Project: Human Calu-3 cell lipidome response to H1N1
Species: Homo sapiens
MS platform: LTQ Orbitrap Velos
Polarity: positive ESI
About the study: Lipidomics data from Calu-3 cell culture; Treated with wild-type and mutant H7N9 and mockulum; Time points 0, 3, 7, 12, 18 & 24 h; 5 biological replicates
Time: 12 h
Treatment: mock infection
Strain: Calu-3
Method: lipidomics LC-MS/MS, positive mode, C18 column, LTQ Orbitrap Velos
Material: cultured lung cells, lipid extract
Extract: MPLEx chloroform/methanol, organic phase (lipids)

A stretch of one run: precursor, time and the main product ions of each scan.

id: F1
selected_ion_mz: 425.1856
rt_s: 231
mz: [175.1259, 221.0582, 297.0228, 298.1164, 307.1470, 326.9720, 338.0197, 340.0286, 353.1338, 355.2926, 365.1629, 367.1385, 381.2082, 393.2996, 397.4661, 402.7172, 407.2018, 408.2817]
intensity: [26, 40, 28, 34, 28, 78, 26, 34, 40, 25, 23, 1000, 65, 53, 34, 27, 225, 131]

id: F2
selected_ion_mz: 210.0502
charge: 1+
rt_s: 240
mz: [96.0212, 99.1315, 112.0639, 122.1207, 125.1066, 134.1292, 135.8431, 138.1290, 141.0406, 149.1610, 153.1144, 164.1808, 167.2088, 178.1069, 182.1036, 190.8773, 192.1461, 193.1251]
intensity: [101, 82, 67, 78, 28, 42, 28, 97, 140, 181, 50, 31, 84, 81, 56, 80, 1000, 259]

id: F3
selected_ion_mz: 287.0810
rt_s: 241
mz: [177.1006, 177.9478, 182.9592, 184.1437, 189.0401, 195.9146, 197.1382, 213.0480, 217.1258, 226.9736, 228.1840, 229.0189, 241.1535, 243.2847, 255.0912, 257.1202, 269.1507, 270.2036]
intensity: [1000, 28, 32, 259, 19, 163, 21, 24, 23, 598, 45, 25, 28, 19, 383, 126, 282, 95]

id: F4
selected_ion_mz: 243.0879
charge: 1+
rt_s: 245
mz: [110.0271, 121.1293, 135.0951, 138.1017, 141.0716, 161.0027, 168.0421, 169.2101, 175.1858, 184.1325, 185.2247, 197.9615, 199.0119, 206.9926, 211.1472, 215.1927, 225.0473, 226.1400]
intensity: [136, 76, 94, 47, 72, 40, 59, 46, 37, 35, 66, 161, 52, 46, 237, 74, 1000, 501]

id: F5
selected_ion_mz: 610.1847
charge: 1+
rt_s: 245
mz: [121.9967, 149.0446, 167.0545, 184.0762, 221.0842, 225.0404, 239.0949, 266.9940, 268.9806, 281.0509, 285.0094, 299.0614, 344.9765, 355.0697, 400.9828, 415.0352, 418.9961, 489.0578]
intensity: [15, 162, 26, 13, 244, 26, 144, 15, 19, 129, 270, 201, 31, 1000, 110, 88, 58, 14]

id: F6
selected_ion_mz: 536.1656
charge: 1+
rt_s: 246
mz: [99.1156, 147.0666, 149.0447, 157.2005, 167.0552, 221.0839, 223.0636, 225.0410, 239.0943, 281.0508, 299.0612, 326.9643, 341.0166, 344.9766, 355.0713, 359.0284, 415.0362, 503.0996]
intensity: [16, 22, 568, 17, 159, 118, 119, 17, 62, 753, 1000, 35, 78, 214, 33, 153, 455, 30]

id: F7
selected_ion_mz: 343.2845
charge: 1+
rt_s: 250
mz: [113.1543, 119.0511, 201.1972, 213.2204, 227.1447, 231.2241, 240.2452, 243.0623, 255.1562, 259.0559, 269.1726, 283.1605, 287.1528, 297.1576, 299.1158, 311.1967, 325.1545, 326.2221]
intensity: [76, 323, 103, 144, 80, 1000, 618, 524, 469, 104, 171, 141, 126, 151, 92, 102, 500, 215]

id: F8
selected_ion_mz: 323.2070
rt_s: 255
mz: [112.9934, 131.0681, 135.0452, 142.9532, 183.1922, 189.0295, 207.0683, 210.9485, 212.8256, 225.0975, 247.0474, 253.1541, 262.9666, 264.0891, 265.0739, 291.3101, 305.2076, 306.0887]
intensity: [370, 559, 79, 77, 66, 1000, 279, 141, 120, 63, 797, 65, 133, 56, 462, 101, 739, 254]

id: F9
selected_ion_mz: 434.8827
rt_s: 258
mz: [208.8653, 210.9004, 212.9174, 263.2777, 320.8978, 322.8720, 324.8598, 346.3458, 350.0649, 361.1412, 363.2068, 372.0309, 372.9511, 374.9320, 377.1903, 390.3636, 416.2039, 417.1176]
intensity: [40, 94, 50, 13, 303, 1000, 384, 14, 55, 16, 13, 15, 14, 12, 18, 17, 39, 90]

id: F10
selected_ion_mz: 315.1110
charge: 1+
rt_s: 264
mz: [117.0304, 127.1437, 193.1940, 209.0371, 218.9889, 233.0976, 243.1790, 251.1909, 255.1167, 256.2763, 257.0826, 269.2474, 271.0583, 272.0406, 277.1037, 287.2041, 297.0406, 298.3238]
intensity: [211, 97, 94, 68, 96, 63, 65, 76, 136, 70, 212, 377, 199, 88, 140, 90, 1000, 169]

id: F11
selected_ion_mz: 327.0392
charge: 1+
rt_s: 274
mz: [98.9843, 117.0100, 133.0050, 147.0205, 152.0623, 153.0699, 164.9204, 165.0309, 171.0805, 215.0251, 228.0935, 229.1009, 230.9807, 233.0358, 234.0388, 251.0464, 297.0292, 327.0399]
intensity: [569, 192, 111, 36, 38, 169, 30, 176, 26, 28, 41, 58, 28, 277, 28, 129, 25, 1000]

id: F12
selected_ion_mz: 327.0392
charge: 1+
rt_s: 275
mz: [132.9963, 174.9735, 180.8909, 191.1581, 197.0909, 206.1065, 209.1617, 212.9927, 235.2589, 236.1922, 250.9732, 267.0784, 268.1889, 285.0338, 291.2660, 295.2089, 309.2325, 310.2257]
intensity: [23, 106, 17, 14, 19, 14, 17, 20, 14, 15, 1000, 60, 22, 22, 14, 39, 217, 58]
